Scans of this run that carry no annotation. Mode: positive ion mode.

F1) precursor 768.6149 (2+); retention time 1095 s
>50%: [184.0733]
<15%: [60.0810 / 86.0963 / 124.9999 / 185.0768]

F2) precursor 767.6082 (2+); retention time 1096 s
>50%: [184.0732]
<15%: [60.0809 / 86.0963 / 124.9997 / 185.0768 / 186.0777]

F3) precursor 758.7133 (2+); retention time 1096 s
>50%: [184.0733 / 414.3726]
15-50%: [105.0698 / 384.3253 / 401.3521]
<15%: [74.0964 / 86.0963 / 117.0695 / 124.9995 / 131.0855 / 185.0768 / 355.2993 / 431.3991 / 695.6473]

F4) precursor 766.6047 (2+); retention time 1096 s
>50%: [184.0732]
<15%: [60.0809 / 86.0963 / 124.9997 / 185.0768 / 186.0776]

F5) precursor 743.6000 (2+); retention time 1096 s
>50%: [184.0733]
<15%: [60.0809 / 86.0963 / 124.9998 / 185.0769]

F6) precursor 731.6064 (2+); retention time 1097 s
>50%: [184.0733]
15-50%: [387.3446]
<15%: [60.0810 / 86.0963 / 105.0698 / 124.9997 / 384.3252 / 385.3288 / 386.3413 / 401.3530 / 402.3546 / 403.3685 / 404.3712 / 668.6187]

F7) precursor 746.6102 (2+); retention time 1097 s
>50%: [184.0733]
15-50%: [384.3257 / 401.3520]
<15%: [60.0809 / 86.0963 / 105.0698 / 117.0698 / 124.9998 / 131.0855 / 145.1010 / 185.0771 / 355.2997 / 367.2981 / 665.5961]

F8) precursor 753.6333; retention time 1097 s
>50%: [184.0733]
<15%: [60.0810 / 86.0964 / 124.9996 / 185.0768 / 186.0779]

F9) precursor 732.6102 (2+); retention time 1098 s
>50%: [184.0733]
<15%: [86.0964 / 105.0698 / 124.9997 / 131.0855 / 185.0766 / 384.3253 / 385.3295 / 386.3372 / 387.3447 / 388.3487 / 401.3514 / 402.3551 / 403.3619]

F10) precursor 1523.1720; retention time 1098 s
>50%: [184.0732]
<15%: [124.9997 / 185.0770 / 198.0891 / 760.5815 / 763.5884]

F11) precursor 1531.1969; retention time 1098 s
>50%: [184.0733]
<15%: [124.9997 / 185.0773 / 186.0771 / 198.0894 / 771.6196]

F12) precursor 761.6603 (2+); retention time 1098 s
>50%: [184.0732]
<15%: [60.0810 / 86.0963 / 87.0998 / 124.9996 / 185.0768]

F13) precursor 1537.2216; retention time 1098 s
>50%: [184.0732]
<15%: [124.9997 / 185.0770 / 186.0775 / 198.0889 / 763.5857 / 774.6334]

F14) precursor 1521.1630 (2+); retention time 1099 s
>50%: [184.0732]
<15%: [124.9998 / 185.0764 / 198.0889 / 760.5924 / 761.5821]

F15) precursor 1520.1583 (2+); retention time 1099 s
>50%: [184.0731]
<15%: [124.9996 / 185.0763 / 760.5871]

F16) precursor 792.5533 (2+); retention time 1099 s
>50%: [184.0732]
<15%: [57.0699 / 60.0809 / 67.0542 / 71.0855 / 81.0698 / 86.0964 / 91.0542 / 95.0851 / 124.9997 / 131.0855 / 185.0768 / 186.0776 / 651.5337]

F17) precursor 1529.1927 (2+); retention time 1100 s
>50%: [184.0732]
<15%: [124.9996 / 185.0766 / 198.0894 / 760.5709 / 766.6147 / 769.6025]

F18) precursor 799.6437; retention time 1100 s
>50%: [184.0732]
<15%: [60.0811 / 86.0962 / 104.1068 / 124.9998 / 185.0769]

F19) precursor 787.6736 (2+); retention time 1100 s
>50%: [184.0732]
<15%: [60.0808 / 86.0962 / 124.9996 / 185.0768]

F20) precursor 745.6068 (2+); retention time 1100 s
>50%: [184.0732]
<15%: [60.0808 / 86.0964 / 105.0697 / 124.9997 / 185.0768 / 186.0772]

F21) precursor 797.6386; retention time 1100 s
>50%: [184.0732]
<15%: [60.0809 / 86.0964 / 91.0541 / 124.9997 / 185.0763 / 614.5491 / 656.5511]

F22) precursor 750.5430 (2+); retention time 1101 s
>50%: [184.0733]
<15%: [60.0809 / 67.0542 / 81.0697 / 86.0963 / 87.0998 / 105.0698 / 119.0848 / 124.9997 / 185.0768 / 186.0780 / 361.2719 / 390.2735]

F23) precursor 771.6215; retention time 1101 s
>50%: [184.0732]
<15%: [60.0809 / 86.0963 / 104.1068 / 124.9998 / 185.0768]

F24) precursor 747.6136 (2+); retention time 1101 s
>50%: [184.0732]
15-50%: [385.3291]
<15%: [86.0963 / 104.1067 / 105.0698 / 117.0696 / 124.9995 / 131.0857 / 185.0768 / 356.3025 / 384.3247 / 401.3520 / 402.3553 / 666.6017]

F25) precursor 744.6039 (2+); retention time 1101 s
>50%: [184.0733]
<15%: [60.0809 / 86.0963 / 105.0697 / 124.9995 / 185.0771 / 384.3256 / 386.3420 / 401.3527]

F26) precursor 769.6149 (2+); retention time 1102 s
>50%: [184.0732]
<15%: [60.0809 / 86.0963 / 124.9997 / 185.0768]

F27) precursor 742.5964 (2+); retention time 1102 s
>50%: [184.0732]
<15%: [58.0653 / 60.0809 / 86.0962 / 125.0003 / 185.0772 / 384.3247 / 386.3426]

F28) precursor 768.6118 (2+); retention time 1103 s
>50%: [184.0733]
<15%: [60.0811 / 86.0964 / 124.9997 / 185.0770]

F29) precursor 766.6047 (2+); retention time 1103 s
>50%: [184.0732]
<15%: [60.0810 / 86.0963 / 104.1067 / 124.9997 / 185.0770 / 186.0776]

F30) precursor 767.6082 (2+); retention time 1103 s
>50%: [184.0733]
<15%: [60.0810 / 86.0963 / 104.1069 / 124.9998 / 185.0769 / 186.0773]

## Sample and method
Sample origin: Homo sapiens
Acquired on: Thermo Q Exactive Orbitrap
Method: reversed phase C30, positive mode
Strain: A549
Genotype: wild type
Time: 24 hours
Material: lung cancer cells
Sample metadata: chromatography: Reversed phase; Phenomenex Kinetex C18 (150 x 2.1mm,2.6um)
Data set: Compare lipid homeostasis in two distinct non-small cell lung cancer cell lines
